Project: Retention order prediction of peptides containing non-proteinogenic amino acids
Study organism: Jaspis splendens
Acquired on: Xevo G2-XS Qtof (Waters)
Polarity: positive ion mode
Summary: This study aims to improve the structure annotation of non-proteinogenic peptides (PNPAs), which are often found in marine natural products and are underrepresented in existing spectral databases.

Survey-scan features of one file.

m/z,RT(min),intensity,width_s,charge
158.001,2.51,2.9e2,1,-
117.932,2.52,2.9e2,1,-
113.961,2.52,4.1e2,1,-
113.965,2.52,5.0e2,3,-
128.949,2.52,5.0e2,3,-
744.220,2.53,4.5e2,1,-
89.511,2.55,3.4e2,1,-
113.962,2.55,4.3e2,1,-
744.194,2.56,2.7e2,1,-
145.930,2.56,6.6e2,2,-
744.222,2.57,3.9e2,1,-
128.955,2.57,2.8e2,1,-
97.971,2.58,2.6e2,2,-
89.508,2.58,3.5e2,1,-
117.934,2.58,3.2e2,2,-
744.198,2.58,2.9e2,1,-
113.964,2.58,4.8e2,2,-
154.999,2.59,3.1e2,1,-
130.966,2.59,5.4e2,6,-
128.948,2.59,4.7e2,1,-
89.509,2.59,3.2e2,1,-
155.003,2.60,2.7e2,0,-
116.107,2.60,2.9e2,2,-
128.953,2.61,5.6e2,3,-
128.949,2.61,4.6e2,2,-
97.967,2.61,4.3e2,2,-
202.059,2.64,4.8e2,2,-
202.063,2.64,5.7e2,1,-
147.065,2.64,3.2e2,2,-
176.081,2.64,3.9e2,2,-
319.507,2.64,2.9e2,2,-
519.132,2.65,5.7e2,1,-
176.077,2.65,5.6e2,3,-
174.064,2.65,3.7e2,1,-
146.061,2.65,3.0e2,1,-
176.089,2.65,2.9e2,3,-
113.963,2.66,3.7e2,4,-
186.956,2.66,6.2e2,1,1
601.119,2.66,3.6e2,1,-
146.057,2.66,2.7e2,1,-
145.926,2.66,4.3e2,0,-
147.068,2.67,4.6e2,2,-
743.198,2.67,3.4e2,1,-
400.951,2.67,2.8e2,1,-
220.076,2.67,3.2e2,1,-
176.081,2.68,5.1e2,1,-
303.053,2.68,3.7e2,2,-
174.068,2.68,5.1e2,0,-
302.064,2.68,6.5e2,1,-
220.071,2.68,3.0e2,3,-
96.959,2.69,5.3e2,1,-
130.972,2.69,2.9e2,1,-
141.963,2.70,4.5e2,1,-
146.059,2.70,2.9e2,1,-
220.074,2.70,2.8e2,1,-
221.083,2.70,3.4e2,4,1
112.954,2.70,2.6e2,1,-
128.947,2.71,3.3e2,1,-
286.039,2.72,3.6e2,1,-
128.951,2.72,4.3e2,4,-
155.000,2.72,3.6e2,1,-
116.103,2.72,2.8e2,1,-
145.931,2.72,4.6e2,1,-
286.030,2.73,3.4e2,1,-
344.148,2.73,4.5e2,2,-
285.045,2.73,4.7e2,1,-
141.962,2.73,4.8e2,1,-
220.075,2.73,3.5e2,1,-
344.148,2.74,5.3e2,1,-
130.968,2.74,3.6e2,1,-
96.963,2.75,4.6e2,1,-
301.059,2.75,5.6e2,2,-
117.933,2.75,3.8e2,1,-
145.928,2.76,5.3e2,3,-
221.084,2.76,3.0e2,1,-
141.955,2.76,6.5e2,0,-
360.143,2.77,3.3e2,1,-
113.962,2.77,3.6e2,1,-
182.959,2.77,2.7e2,1,-
114.970,2.77,2.6e2,1,-
145.931,2.78,4.9e2,2,-
128.951,2.78,5.3e2,1,-
98.510,2.79,3.4e2,1,-
113.963,2.79,4.4e2,1,-
117.935,2.79,3.0e2,1,-
113.963,2.81,4.7e2,3,-
284.036,2.81,5.9e2,1,-
360.144,2.83,4.5e2,2,-
221.083,2.83,3.5e2,1,-
130.960,2.83,2.8e2,1,-
344.142,2.83,3.7e2,0,-
141.965,2.84,3.9e2,1,-
116.104,2.84,2.7e2,3,-
130.965,2.84,5.6e2,2,-
378.154,2.85,3.6e2,1,-
344.151,2.86,5.7e2,2,1
117.935,2.86,3.1e2,1,-
128.950,2.86,4.4e2,2,-
145.933,2.86,2.8e2,3,-
284.030,2.87,4.0e2,1,-
141.966,2.87,3.8e2,1,-
334.194,2.87,3.0e2,3,-
89.506,2.88,2.7e2,0,-
116.107,2.88,3.3e2,1,-
99.514,2.88,2.6e2,1,-
167.074,2.89,4.8e2,1,-
334.187,2.89,3.5e2,1,-
360.146,2.89,3.3e2,1,-
316.160,2.89,3.3e2,1,-
158.000,2.90,3.4e2,1,-
145.929,2.90,5.0e2,7,-
113.964,2.91,4.4e2,5,-
221.081,2.91,3.0e2,1,-
130.967,2.91,4.3e2,1,-
360.140,2.91,3.1e2,2,-
96.965,2.93,4.6e2,1,-
130.962,2.93,3.2e2,1,-
362.158,2.95,2.7e2,1,-
221.081,2.95,2.7e2,1,-
360.142,2.95,5.0e2,1,-
128.954,2.95,3.6e2,1,-
158.971,2.96,4.6e2,1,-
345.153,2.96,2.8e2,1,-
221.090,2.96,2.8e2,1,-
344.150,2.96,6.2e2,3,-
362.163,2.96,3.9e2,1,-
330.464,2.97,4.9e2,2,-
362.156,2.97,4.8e2,2,-
128.950,2.97,4.6e2,1,-
344.141,2.97,4.4e2,1,-
682.308,2.98,3.5e2,3,-
662.339,2.98,3.7e2,1,-
329.156,2.99,2.7e2,1,-
329.162,2.99,4.3e2,1,-
145.928,2.99,4.0e2,2,-
345.153,3.00,3.2e2,1,-
255.054,3.00,3.0e2,1,-
141.957,3.00,6.1e2,3,-
378.152,3.00,4.0e2,2,-
113.959,3.01,3.1e2,1,-
130.969,3.02,2.7e2,2,-
221.088,3.02,2.6e2,1,-
329.164,3.02,4.4e2,1,-
333.181,3.03,2.8e2,1,-
660.341,3.04,2.9e2,1,-
346.165,3.05,3.3e2,1,-
186.965,3.05,5.4e2,1,-
141.965,3.05,3.6e2,2,-
117.933,3.05,3.4e2,1,-
130.158,3.05,3.1e2,1,-
145.929,3.06,4.4e2,3,-
128.955,3.06,3.0e2,1,-
130.966,3.06,4.3e2,5,-
156.964,3.06,2.8e2,1,-
332.180,3.07,4.9e2,1,-
96.966,3.07,3.9e2,1,-
113.963,3.09,4.0e2,1,-
237.040,3.10,3.3e2,3,-
130.961,3.10,2.7e2,1,-
221.088,3.11,3.2e2,1,-
145.938,3.11,2.8e2,1,-
145.928,3.11,5.0e2,1,-
128.947,3.11,3.4e2,1,-
128.950,3.12,3.6e2,2,-
221.084,3.15,2.8e2,4,-
96.968,3.15,3.5e2,4,-
130.965,3.17,4.8e2,1,-
155.004,3.17,2.8e2,1,-
145.930,3.17,4.0e2,2,-
141.955,3.18,5.3e2,1,-
157.999,3.18,3.6e2,0,-
145.926,3.20,3.6e2,0,-
331.175,3.20,5.4e2,1,-
89.510,3.20,2.6e2,2,-
130.968,3.20,4.9e2,1,-
186.955,3.21,6.6e2,1,1
113.961,3.21,2.8e2,1,-
331.184,3.21,2.9e2,1,-
116.105,3.22,4.1e2,1,-
209.046,3.24,4.8e2,1,-
331.178,3.24,4.6e2,2,-
99.509,3.24,2.7e2,1,-
128.951,3.24,5.2e2,1,-
186.955,3.25,6.2e2,1,-
256.057,3.25,3.4e2,1,-
218.114,3.25,2.8e2,1,-
238.049,3.25,3.2e2,1,-
309.055,3.25,2.8e2,0,-
113.963,3.25,4.9e2,1,-
577.129,3.25,3.8e2,2,-
145.926,3.26,3.8e2,1,-
287.071,3.26,2.8e2,1,-
130.975,3.26,3.6e2,0,-
353.967,3.27,3.5e2,1,-
130.965,3.27,5.0e2,2,-
116.106,3.27,3.0e2,1,-
151.037,3.27,4.0e2,1,-
145.929,3.28,5.0e2,1,-
102.093,3.28,2.8e2,1,-
309.054,3.28,2.7e2,1,-
